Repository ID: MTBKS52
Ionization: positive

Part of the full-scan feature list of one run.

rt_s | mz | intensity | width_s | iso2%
331 | 963.270 | 3.8e1 | 3 | -
332 | 711.197 | 6.3e1 | 7 | -
332 | 671.196 | 5.9e1 | 3 | -
332 | 649.268 | 3.6e1 | 3 | -
332 | 772.212 | 3.3e1 | 4 | -
332 | 609.269 | 3.0e1 | 4 | -
332 | 447.230 | 2.2e1 | 6 | -
332 | 823.229 | 1.9e1 | 4 | -
333 | 755.213 | 2.7e1 | 3 | -
333 | 712.189 | 2.5e1 | 4 | -
333 | 715.194 | 8.1e1 | 5 | -
334 | 835.268 | 6.5e1 | 4 | -
335 | 433.234 | 6.2e1 | 2 | -
335 | 317.247 | 5.1e1 | 3 | -
335 | 595.297 | 5.0e1 | 3 | -
335 | 141.964 | 3.4e1 | 4 | -
335 | 713.230 | 1.9e1 | 5 | -
337 | 743.225 | 2.4e1 | 6 | -
338 | 527.155 | 2.3e1 | 3 | -
339 | 829.182 | 2.3e1 | 6 | -
340 | 429.111 | 3.5e1 | 3 | -
341 | 766.290 | 2.1e1 | 5 | -
341 | 128.951 | 4.6e1 | 15 | -
341 | 743.245 | 4.4e1 | 4 | -
342 | 567.164 | 9.0e1 | 3 | -
342 | 660.159 | 2.4e1 | 3 | -
342 | 405.125 | 2.4e1 | 4 | -
342 | 741.200 | 4.2e1 | 4 | -
343 | 711.195 | 5.4e1 | 3 | -
343 | 739.193 | 2.6e1 | 4 | -
343 | 671.200 | 2.0e1 | 3 | -
344 | 773.251 | 9.2e1 | 4 | -
345 | 112.015 | 2.0e1 | 21 | -
346 | 916.445 | 2.4e1 | 3 | -
346 | 461.199 | 3.7e1 | 4 | -
347 | 331.079 | 8.8e1 | 4 | -
347 | 141.958 | 3.2e1 | 7 | -
348 | 982.952 | 6.9e1 | 3 | -
348 | 186.957 | 3.4e1 | 21 | -
348 | 581.137 | 2.0e1 | 4 | -
349 | 1571.752 | 3.5e1 | 6 | -
349 | 271.190 | 2.9e1 | 3 | -
350 | 130.967 | 5.3e1 | 66 | -
351 | 741.216 | 2.4e1 | 8 | -
352 | 141.961 | 3.5e1 | 6 | -
352 | 227.026 | 3.4e1 | 3 | -
352 | 113.964 | 6.3e1 | 110 | -
353 | 121.029 | 3.2e1 | 4 | -
354 | 329.982 | 6.4e1 | 3 | -
354 | 139.039 | 6.2e1 | 3 | -
354 | 593.159 | 2.1e1 | 3 | -
355 | 237.958 | 4.6e1 | 5 | -
355 | 493.135 | 2.4e1 | 4 | -
355 | 527.152 | 3.6e1 | 3 | -
356 | 689.196 | 5.7e1 | 3 | -
357 | 141.958 | 3.0e1 | 5 | -
358 | 717.190 | 2.8e1 | 5 | -
358 | 112.015 | 2.2e1 | 18 | -
358 | 128.953 | 4.7e1 | 8 | -
359 | 685.175 | 3.1e1 | 3 | -
363 | 775.208 | 5.4e1 | 4 | -
363 | 599.124 | 4.3e1 | 5 | -
364 | 186.955 | 3.2e1 | 11 | -
364 | 807.352 | 2.3e1 | 5 | -
365 | 659.194 | 6.5e1 | 4 | -
365 | 128.951 | 4.7e1 | 17 | -
365 | 827.276 | 4.1e1 | 3 | -
365 | 141.961 | 3.0e1 | 13 | -
366 | 527.149 | 3.7e1 | 4 | -
366 | 671.188 | 3.4e1 | 4 | -
367 | 331.081 | 2.6e1 | 8 | -
368 | 629.132 | 7.4e1 | 5 | -
368 | 630.126 | 2.6e1 | 3 | -
369 | 797.261 | 2.3e1 | 4 | -
369 | 777.221 | 2.2e1 | 3 | -
369 | 817.238 | 2.0e1 | 4 | -
372 | 186.959 | 3.1e1 | 2 | -
373 | 447.218 | 3.9e1 | 3 | -
373 | 342.313 | 3.0e1 | 3 | -
374 | 112.014 | 2.7e1 | 3 | -
374 | 643.159 | 3.2e1 | 3 | -
376 | 1461.177 | 2.0e1 | 3 | -
377 | 690.212 | 3.1e1 | 5 | -
377 | 689.196 | 6.8e1 | 4 | -
377 | 287.057 | 5.6e1 | 4 | -
379 | 399.199 | 6.2e1 | 4 | -
379 | 128.949 | 5.2e1 | 4 | -
379 | 430.123 | 6.2e1 | 4 | -
379 | 613.151 | 4.5e1 | 4 | -
379 | 413.139 | 3.2e1 | 3 | -
379 | 431.132 | 2.4e1 | 4 | -
380 | 683.357 | 5.1e1 | 4 | -
380 | 179.141 | 2.9e1 | 3 | -
380 | 301.251 | 5.8e1 | 3 | -
380 | 715.298 | 2.0e1 | 5 | -
381 | 481.311 | 7.4e1 | 5 | -
381 | 714.281 | 4.1e1 | 4 | -
381 | 112.015 | 2.7e1 | 8 | -
381 | 612.168 | 2.1e1 | 4 | -
381 | 111.982 | 2.3e1 | 13 | -
382 | 447.218 | 7.5e1 | 3 | -
382 | 669.177 | 7.1e1 | 5 | -
383 | 478.146 | 3.0e1 | 4 | -
384 | 186.955 | 4.1e1 | 14 | -
384 | 600.332 | 2.7e1 | 4 | -
384 | 521.268 | 2.3e1 | 3 | -
385 | 605.295 | 4.6e1 | 4 | -
385 | 281.225 | 4.5e1 | 3 | -
385 | 255.210 | 6.1e1 | 4 | -
385 | 548.295 | 3.3e1 | 3 | -
386 | 615.178 | 3.5e1 | 4 | -
386 | 130.965 | 6.1e1 | 7 | -
387 | 128.952 | 5.3e1 | 23 | -
387 | 111.985 | 2.6e1 | 8 | -
388 | 269.135 | 4.1e1 | 5 | -
389 | 419.096 | 8.9e1 | 3 | -
389 | 729.198 | 6.7e1 | 3 | -
390 | 405.116 | 3.3e1 | 4 | -
397 | 567.315 | 5.5e1 | 4 | -
397 | 770.365 | 2.5e1 | 3 | -
398 | 315.228 | 6.8e1 | 4 | -
398 | 800.278 | 4.8e1 | 5 | -
398 | 301.251 | 3.8e1 | 4 | -
398 | 550.299 | 3.7e1 | 3 | -
398 | 513.300 | 2.8e1 | 5 | -
398 | 764.412 | 2.4e1 | 4 | -
398 | 549.304 | 8.5e1 | 4 | -
398 | 729.377 | 2.8e1 | 5 | -
404 | 186.958 | 3.3e1 | 9 | -
407 | 169.977 | 2.3e1 | 8 | -
408 | 128.952 | 5.3e1 | 9 | -
408 | 285.174 | 2.9e1 | 4 | -
409 | 130.967 | 7.0e1 | 64 | -
409 | 111.985 | 2.2e1 | 5 | -
411 | 141.959 | 4.2e1 | 34 | -
417 | 110.017 | 2.1e1 | 21 | -
417 | 415.155 | 2.4e1 | 4 | -
419 | 563.287 | 2.9e1 | 5 | -
419 | 581.295 | 2.8e1 | 2 | -
420 | 141.959 | 3.3e1 | 4 | -
420 | 631.154 | 2.2e1 | 5 | -
420 | 652.213 | 2.1e1 | 4 | -
420 | 558.173 | 2.9e1 | 3 | -
421 | 621.284 | 3.3e1 | 3 | -
422 | 497.141 | 9.6e1 | 4 | -
422 | 557.159 | 6.5e1 | 5 | -
422 | 186.959 | 3.8e1 | 19 | -
423 | 128.950 | 5.1e1 | 10 | -
424 | 714.062 | 7.8e1 | 3 | -
424 | 426.020 | 2.5e1 | 5 | -
425 | 601.321 | 4.2e1 | 4 | -
425 | 333.090 | 5.0e1 | 5 | -
425 | 330.070 | 4.4e1 | 6 | -
425 | 429.995 | 3.1e1 | 4 | -
426 | 111.982 | 2.1e1 | 14 | -
427 | 549.131 | 4.9e1 | 4 | -
429 | 367.184 | 6.5e1 | 5 | -
429 | 301.071 | 5.5e1 | 4 | -
429 | 732.345 | 3.1e1 | 5 | -
429 | 681.418 | 8.5e1 | 5 | -
429 | 487.335 | 8.3e1 | 3 | -
429 | 177.125 | 7.4e1 | 5 | -
429 | 506.349 | 6.1e1 | 3 | -
429 | 695.400 | 6.1e1 | 5 | -
429 | 1091.503 | 4.6e1 | 3 | -
429 | 594.277 | 3.5e1 | 5 | -
429 | 239.176 | 3.1e1 | 6 | -
429 | 265.218 | 2.4e1 | 5 | -
429 | 696.413 | 2.0e1 | 3 | -
430 | 621.433 | 8.4e1 | 3 | -
430 | 159.117 | 7.9e1 | 5 | -
430 | 585.411 | 6.4e1 | 5 | -
430 | 307.085 | 5.5e1 | 5 | -
430 | 1092.510 | 5.4e1 | 4 | -
430 | 311.218 | 5.3e1 | 5 | -
430 | 1461.471 | 4.5e1 | 5 | -
430 | 717.370 | 4.1e1 | 4 | -
430 | 135.118 | 3.7e1 | 4 | -
430 | 150.134 | 2.8e1 | 4 | -
430 | 706.383 | 2.7e1 | 4 | -
430 | 213.148 | 8.8e1 | 4 | -
430 | 708.363 | 7.9e1 | 4 | -
430 | 311.221 | 7.8e1 | 4 | -
430 | 374.291 | 7.2e1 | 6 | -
430 | 585.416 | 6.4e1 | 4 | -
430 | 709.376 | 5.3e1 | 4 | -
430 | 387.142 | 3.8e1 | 6 | -
430 | 692.361 | 3.7e1 | 4 | -
430 | 167.144 | 2.9e1 | 4 | -
430 | 312.216 | 2.3e1 | 3 | -
431 | 171.101 | 2.4e1 | 4 | -
432 | 497.145 | 9.2e1 | 3 | -
432 | 557.159 | 6.1e1 | 4 | -
434 | 661.291 | 4.5e1 | 4 | -
434 | 675.225 | 2.8e1 | 3 | -
435 | 128.953 | 4.6e1 | 3 | -
436 | 1461.663 | 2.7e1 | 3 | -
437 | 659.136 | 7.0e1 | 4 | -
438 | 549.134 | 2.7e1 | 4 | -
438 | 331.083 | 2.9e1 | 10 | -
